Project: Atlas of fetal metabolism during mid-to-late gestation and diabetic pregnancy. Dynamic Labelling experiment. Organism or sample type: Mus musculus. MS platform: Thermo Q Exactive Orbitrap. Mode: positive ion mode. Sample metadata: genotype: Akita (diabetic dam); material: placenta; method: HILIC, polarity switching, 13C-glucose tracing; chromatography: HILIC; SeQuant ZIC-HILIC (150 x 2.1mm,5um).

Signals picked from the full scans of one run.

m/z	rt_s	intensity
136.0754	122	4.7e4
91.0545	122	4.2e4
261.1201	122	2.4e4
185.1280	122	2.4e4
176.0372	126	7.6e4
192.0685	126	7.1e4
190.1069	126	6.3e4
193.0943	126	6.0e4
188.1277	126	5.9e4
215.1384	126	4.7e4
150.0580	126	4.4e4
241.1155	126	3.7e4
158.0809	126	3.3e4
186.1233	126	2.6e4
120.1018	126	2.5e4
154.0859	126	2.5e4
187.1437	126	2.3e4
174.1485	126	1.6e4
151.0962	126	1.6e4
112.0873	126	1.6e4
212.0841	129	3.6e4
141.1131	129	3.4e4
233.0913	129	3.2e4
168.9456	129	2.9e4
194.1171	129	2.6e4
322.2704	129	2.5e4
272.0772	129	1.2e4
226.9039	129	1.2e4
112.1076	132	3.2e4
146.0597	132	2.5e4
255.1443	132	2.2e4
198.0521	135	2.6e4
124.0755	135	9.6e3
536.1629	135	6.5e3
369.0216	135	5.3e3
234.9170	138	6.1e4
208.1538	138	3.7e4
112.1078	138	2.4e4
134.0809	138	2.2e4
112.0507	138	1.3e4
220.1062	138	1.2e4
197.0891	138	1.1e4
244.9319	138	9.5e3
221.1150	138	6.9e3
179.0632	138	5.6e3
212.0323	142	2.8e4
123.0551	142	2.0e4
340.8807	142	1.9e4
252.0243	142	1.3e4
120.0555	142	1.3e4
380.8730	142	9.6e3
296.0504	142	9.1e3
296.0978	142	8.2e3
117.0658	142	6.2e3
317.9958	142	6.0e3
357.9881	142	5.6e3
183.1125	142	5.4e3
101.0792	142	4.9e3
396.8469	142	4.5e3
168.1014	142	3.9e3
136.0615	145	4.9e4
146.9800	145	4.2e4
213.0840	145	2.1e4
169.0604	145	2.0e4
290.8830	145	1.3e4
121.9660	145	1.1e4
127.0863	145	7.9e3
314.1455	145	7.7e3
240.0947	145	6.7e3
254.1102	145	5.8e3
124.0867	148	4.0e4
183.0735	148	3.0e4
362.0217	148	6.4e3
103.9557	148	6.4e3
123.9642	148	5.3e3
186.1847	148	3.9e3
127.0500	152	3.4e4
161.0916	152	2.5e4
220.1317	152	2.5e4
112.1080	155	4.2e4
125.0707	155	4.0e4
221.1691	155	2.3e4
302.3042	155	1.3e4
125.0820	155	8.9e3
199.0960	155	3.5e3
120.0655	158	2.1e4
131.1064	158	7.2e3
356.8544	158	6.9e3
89.0793	158	5.2e3
97.0762	158	4.8e3
191.0523	158	4.2e3
179.1061	158	3.6e3
123.0589	162	7.6e4
154.0494	162	5.9e4
136.0389	162	3.9e4
123.0489	162	3.7e4
113.1091	162	2.0e4
123.0625	162	1.9e4
119.0603	162	1.8e4
170.0919	162	1.8e4
